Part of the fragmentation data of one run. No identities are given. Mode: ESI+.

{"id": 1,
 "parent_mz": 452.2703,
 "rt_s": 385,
 "moz": [280.2735, 311.2669, 312.2693],
 "abundance": [14, 100, 22]}

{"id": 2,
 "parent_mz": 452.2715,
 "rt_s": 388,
 "moz": [280.2744, 311.2676, 312.2703],
 "abundance": [13, 100, 22]}

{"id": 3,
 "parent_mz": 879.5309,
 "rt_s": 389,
 "moz": [268.2739, 299.2675, 300.2699, 379.2291, 422.2708, 440.2802, 441.2813],
 "abundance": [7, 100, 20, 7, 15, 32, 7]}

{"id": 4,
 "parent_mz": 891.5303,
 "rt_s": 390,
 "moz": [216.0759, 268.2715, 280.2737, 299.2679, 300.2697, 311.2669, 312.2700, 379.2290, 391.2274, 419.2178, 422.2714, 423.2759, 434.2688, 440.2794, 441.2826, 452.2796, 453.2842, 462.2612],
 "abundance": [5, 6, 7, 83, 15, 100, 22, 7, 6, 5, 14, 5, 16, 30, 6, 26, 7, 4]}

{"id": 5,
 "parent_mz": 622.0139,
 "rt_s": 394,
 "moz": [289.9553, 290.9379, 299.2670, 309.9546, 331.9655, 351.9682, 393.9765, 413.9822, 415.9781, 455.9907, 475.9969, 477.9867, 540.0101, 541.0117, 558.0189],
 "abundance": [14, 19, 14, 16, 17, 13, 34, 22, 23, 33, 33, 59, 100, 19, 39]}

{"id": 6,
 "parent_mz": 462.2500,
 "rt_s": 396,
 "moz": [121.1198, 195.0172, 251.2448, 294.2824, 299.2664, 325.2805, 326.2830, 339.2570, 401.2076, 419.2215, 420.2245],
 "abundance": [5, 8, 5, 9, 20, 100, 7, 5, 6, 52, 10]}

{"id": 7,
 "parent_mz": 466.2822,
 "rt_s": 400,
 "moz": [121.1206, 294.2846, 299.2658, 325.2805, 326.2832],
 "abundance": [4, 8, 10, 100, 21]}

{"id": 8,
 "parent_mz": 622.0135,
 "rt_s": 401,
 "moz": [299.2659, 329.9739, 331.9561, 351.9670, 393.9735, 415.9780, 455.9919, 475.9959, 477.9900, 540.0074, 541.0045, 558.0168],
 "abundance": [12, 11, 20, 18, 20, 13, 19, 21, 34, 100, 14, 44]}

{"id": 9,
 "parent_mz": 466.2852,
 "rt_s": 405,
 "moz": [294.2873, 325.2812, 326.2847],
 "abundance": [14, 100, 20]}

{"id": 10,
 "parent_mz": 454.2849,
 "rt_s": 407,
 "moz": [95.1066, 257.2571, 282.2887, 311.2671, 313.2810, 314.2842],
 "abundance": [5, 11, 8, 10, 100, 22]}

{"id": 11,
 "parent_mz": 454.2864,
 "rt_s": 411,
 "moz": [257.2588, 282.2893, 313.2825, 314.2842],
 "abundance": [10, 8, 100, 20]}

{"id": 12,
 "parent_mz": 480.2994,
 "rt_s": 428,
 "moz": [308.3035, 309.3069, 339.2960, 340.3006, 341.3017],
 "abundance": [19, 4, 100, 27, 4]}

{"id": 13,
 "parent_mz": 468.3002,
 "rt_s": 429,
 "moz": [271.2707, 296.3027, 327.2975, 328.3015, 465.2490, 466.2568],
 "abundance": [12, 7, 100, 21, 26, 6]}

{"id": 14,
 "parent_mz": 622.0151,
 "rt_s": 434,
 "moz": [269.9431, 287.9484, 289.9557, 290.9353, 331.9614, 351.9659, 353.9601, 393.9737, 413.9809, 415.9786, 455.9893, 475.9920, 477.9902, 478.9950, 540.0062, 541.0100, 558.0209],
 "abundance": [12, 12, 12, 11, 19, 13, 11, 27, 25, 13, 27, 19, 36, 12, 100, 14, 28]}

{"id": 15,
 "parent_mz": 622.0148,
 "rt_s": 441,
 "moz": [247.9506, 269.9536, 289.9572, 331.9625, 393.9741, 413.9816, 455.9896, 476.0020, 477.9928, 540.0057, 541.0170, 558.0233, 619.3118],
 "abundance": [11, 14, 12, 27, 27, 14, 20, 28, 47, 100, 16, 33, 12]}

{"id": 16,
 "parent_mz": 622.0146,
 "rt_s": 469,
 "moz": [245.9479, 289.9460, 290.9423, 331.9613, 349.9695, 351.9688, 393.9743, 413.9806, 415.9765, 455.9924, 475.9979, 477.9903, 478.9766, 540.0062, 541.0095, 558.0151],
 "abundance": [12, 15, 12, 22, 12, 20, 37, 16, 21, 25, 33, 52, 13, 100, 18, 42]}

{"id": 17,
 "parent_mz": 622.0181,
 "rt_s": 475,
 "moz": [269.9509, 289.9536, 331.9643, 351.9630, 393.9799, 413.9767, 415.9762, 455.9865, 457.9846, 475.9966, 477.9925, 540.0094, 541.0115, 558.0167],
 "abundance": [13, 12, 17, 16, 23, 18, 18, 17, 10, 26, 29, 100, 16, 32]}

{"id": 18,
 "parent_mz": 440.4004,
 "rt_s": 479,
 "moz": [102.1113, 283.2717, 284.2751, 300.2965, 340.3268, 341.3290],
 "abundance": [7, 74, 11, 13, 100, 25]}

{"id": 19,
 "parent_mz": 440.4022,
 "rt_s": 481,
 "moz": [283.2743, 284.2762, 300.3002, 340.3306, 341.3329],
 "abundance": [69, 14, 17, 100, 23]}

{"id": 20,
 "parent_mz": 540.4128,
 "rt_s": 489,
 "moz": [102.1107, 123.1369, 283.2732, 284.2781, 340.3289, 341.3312, 342.3374, 366.3373],
 "abundance": [6, 4, 36, 9, 100, 21, 5, 5]}

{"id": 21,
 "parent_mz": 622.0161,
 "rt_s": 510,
 "moz": [274.9471, 289.9555, 311.9563, 331.9587, 349.9696, 351.9664, 353.9630, 393.9762, 413.9795, 415.9688, 455.9887, 475.9959, 477.9880, 540.0090, 541.0115, 558.0190],
 "abundance": [17, 15, 16, 23, 13, 17, 16, 47, 27, 19, 26, 27, 55, 100, 21, 34]}

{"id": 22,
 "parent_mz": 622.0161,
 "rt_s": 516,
 "moz": [287.9594, 289.9509, 311.9556, 331.9646, 351.9641, 352.9455, 393.9786, 413.9784, 415.9749, 455.9938, 475.9972, 477.9901, 540.0083, 558.0168],
 "abundance": [11, 13, 16, 19, 11, 13, 31, 17, 30, 22, 31, 51, 100, 35]}

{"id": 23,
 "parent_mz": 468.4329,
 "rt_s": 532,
 "moz": [102.1110, 311.3022, 312.3064, 328.3278, 368.3579, 369.3607],
 "abundance": [5, 71, 15, 16, 100, 24]}

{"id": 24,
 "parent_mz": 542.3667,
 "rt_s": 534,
 "moz": [84.1029, 347.1874, 441.2182, 442.2229, 443.2224, 497.2788, 498.2822, 499.2871, 500.2813],
 "abundance": [8, 6, 12, 25, 6, 38, 100, 24, 4]}

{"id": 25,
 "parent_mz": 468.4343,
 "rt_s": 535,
 "moz": [102.1106, 311.3018, 312.3041, 328.3265, 329.3326, 368.3576, 369.3599],
 "abundance": [4, 63, 14, 14, 4, 100, 23]}

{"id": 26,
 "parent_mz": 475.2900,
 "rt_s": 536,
 "moz": [251.0572, 252.0605, 307.1168, 308.1202, 363.1772, 364.1814],
 "abundance": [100, 12, 93, 14, 68, 14]}

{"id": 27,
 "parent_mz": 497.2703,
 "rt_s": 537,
 "moz": [252.0643, 308.1184, 309.1257, 364.1813, 365.1786, 385.1609, 441.2184, 442.2219, 443.2236],
 "abundance": [4, 5, 8, 7, 7, 15, 100, 30, 4]}

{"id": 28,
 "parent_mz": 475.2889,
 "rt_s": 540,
 "moz": [251.0569, 252.0610, 307.1172, 308.1199, 363.1779, 364.1815],
 "abundance": [100, 12, 92, 14, 62, 14]}

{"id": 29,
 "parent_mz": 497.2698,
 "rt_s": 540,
 "moz": [365.1866, 385.1552, 441.2186, 442.2233],
 "abundance": [9, 9, 100, 28]}

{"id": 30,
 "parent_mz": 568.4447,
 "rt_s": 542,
 "moz": [102.1108, 311.3035, 312.2990, 368.3587, 369.3607, 370.3660, 568.4484],
 "abundance": [6, 35, 8, 100, 27, 5, 5]}

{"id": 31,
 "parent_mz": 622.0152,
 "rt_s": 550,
 "moz": [289.9563, 331.9585, 353.9598, 393.9735, 413.9790, 415.9735, 455.9865, 475.9945, 477.9926, 497.2835, 540.0090, 541.0200, 558.0148],
 "abundance": [26, 28, 20, 38, 38, 27, 37, 32, 83, 20, 100, 21, 43]}

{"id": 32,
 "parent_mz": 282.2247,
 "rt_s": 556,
 "moz": [106.0851, 134.1142, 135.1170, 210.1385, 211.1460],
 "abundance": [5, 100, 14, 21, 24]}

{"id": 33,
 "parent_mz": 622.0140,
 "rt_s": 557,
 "moz": [269.9435, 289.9509, 331.9591, 393.9768, 413.9784, 415.9751, 455.9895, 475.9962, 477.9857, 540.0088, 541.0121, 558.0152],
 "abundance": [13, 14, 26, 27, 19, 16, 22, 17, 39, 100, 13, 32]}

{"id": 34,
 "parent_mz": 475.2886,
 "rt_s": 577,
 "moz": [250.0734, 306.1337, 307.1328, 362.1933, 363.1958, 418.2530],
 "abundance": [29, 59, 10, 100, 22, 11]}

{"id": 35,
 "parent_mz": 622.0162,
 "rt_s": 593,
 "moz": [165.1298, 166.1124, 289.9574, 331.9606, 391.9812, 393.9712, 413.9765, 455.9898, 475.9941, 477.9925, 481.4261, 540.0085, 558.0193],
 "abundance": [25, 30, 21, 27, 19, 24, 26, 27, 22, 43, 33, 100, 41]}

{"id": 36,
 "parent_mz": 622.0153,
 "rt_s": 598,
 "moz": [287.9578, 331.9587, 351.9704, 393.9739, 415.9749, 475.9959, 477.9939, 481.4261, 540.0104, 541.0116, 558.0175],
 "abundance": [27, 23, 21, 31, 20, 26, 54, 43, 100, 20, 44]}

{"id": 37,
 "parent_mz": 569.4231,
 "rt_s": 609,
 "moz": [157.1168, 219.1853, 251.1520, 252.1567, 307.2130, 308.2172, 363.2733, 364.2758, 513.3723, 567.3709],
 "abundance": [27, 24, 18, 4, 26, 5, 100, 26, 8, 8]}

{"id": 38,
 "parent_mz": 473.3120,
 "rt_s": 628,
 "moz": [249.0767, 305.1384, 306.1422, 361.1967, 362.2002, 417.2569],
 "abundance": [21, 55, 9, 100, 24, 9]}

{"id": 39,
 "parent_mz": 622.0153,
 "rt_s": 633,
 "moz": [331.9655, 393.9767, 413.9772, 415.9699, 455.9897, 475.9986, 477.9925, 479.4269, 540.0101, 558.0240, 619.3925, 620.4029],
 "abundance": [28, 36, 21, 30, 25, 28, 50, 22, 100, 29, 50, 25]}

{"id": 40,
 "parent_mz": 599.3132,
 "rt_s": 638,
 "moz": [219.1888, 363.2685],
 "abundance": [82, 100]}

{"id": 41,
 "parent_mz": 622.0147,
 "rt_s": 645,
 "moz": [287.9590, 351.9694, 393.9775, 413.9789, 475.9975, 477.9940, 540.0106, 558.0184],
 "abundance": [19, 23, 31, 27, 31, 35, 100, 25]}

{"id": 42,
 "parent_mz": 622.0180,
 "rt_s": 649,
 "moz": [269.9441, 331.9615, 351.9684, 353.9637, 393.9753, 413.9781, 455.9874, 475.9965, 477.9905, 505.2918, 540.0073, 541.0135, 558.0157],
 "abundance": [18, 25, 19, 14, 43, 24, 26, 39, 47, 22, 100, 20, 28]}

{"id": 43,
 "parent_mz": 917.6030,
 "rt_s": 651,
 "moz": [203.1183, 259.1789, 260.1823, 415.1770, 416.1815, 471.2383, 472.2401, 527.3007, 528.3011, 563.2277],
 "abundance": [5, 100, 17, 29, 6, 19, 6, 18, 6, 4]}

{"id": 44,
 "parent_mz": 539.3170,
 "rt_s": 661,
 "moz": [282.2898, 441.2205, 442.2222, 497.2832, 498.2846, 499.2871],
 "abundance": [7, 20, 7, 100, 33, 6]}

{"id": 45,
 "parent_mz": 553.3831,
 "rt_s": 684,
 "moz": [263.2086, 313.1887, 314.1904, 315.1873],
 "abundance": [5, 100, 16, 5]}

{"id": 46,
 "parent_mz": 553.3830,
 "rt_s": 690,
 "moz": [313.1896, 314.1911, 315.1886, 550.6248],
 "abundance": [100, 16, 4, 5]}

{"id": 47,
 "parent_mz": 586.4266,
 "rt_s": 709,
 "moz": [306.1355, 362.1930, 418.2549, 419.2574, 474.3155, 475.3187, 530.3760, 531.3806],
 "abundance": [7, 10, 35, 9, 100, 31, 30, 11]}

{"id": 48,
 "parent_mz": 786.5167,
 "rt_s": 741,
 "moz": [122.1162, 123.1104, 124.1055, 125.1032, 439.2071, 495.2642, 496.2682, 551.3251, 552.3312, 607.3912, 608.3913, 663.4531],
 "abundance": [4, 18, 100, 8, 12, 27, 9, 27, 10, 19, 9, 6]}

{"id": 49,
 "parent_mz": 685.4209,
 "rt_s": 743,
 "moz": [228.2417, 495.2709, 496.2701, 552.3337, 553.3250],
 "abundance": [57, 49, 100, 65, 53]}

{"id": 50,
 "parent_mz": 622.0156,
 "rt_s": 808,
 "moz": [245.9491, 246.9315, 248.9294, 267.9542, 269.9456, 274.9419, 287.9543, 289.9547, 290.9333, 329.9675, 331.9573, 333.9532, 349.9720, 351.9682, 352.9537, 373.9720, 391.9702, 393.9720, 411.9821, 413.9798, 415.9786, 455.9889, 457.9852, 475.9955, 477.9910, 540.0072, 541.0112, 558.0157],
 "abundance": [7, 9, 7, 8, 18, 11, 7, 15, 12, 7, 21, 9, 7, 21, 8, 10, 8, 38, 8, 22, 14, 23, 8, 27, 57, 100, 13, 46]}

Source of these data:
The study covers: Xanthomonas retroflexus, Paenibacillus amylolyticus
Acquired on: microTOF LC
Sample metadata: medium: 50% tryptic soy agar; time: 24 h; extract: pooled methanol, butanol and ethyl acetate
Study: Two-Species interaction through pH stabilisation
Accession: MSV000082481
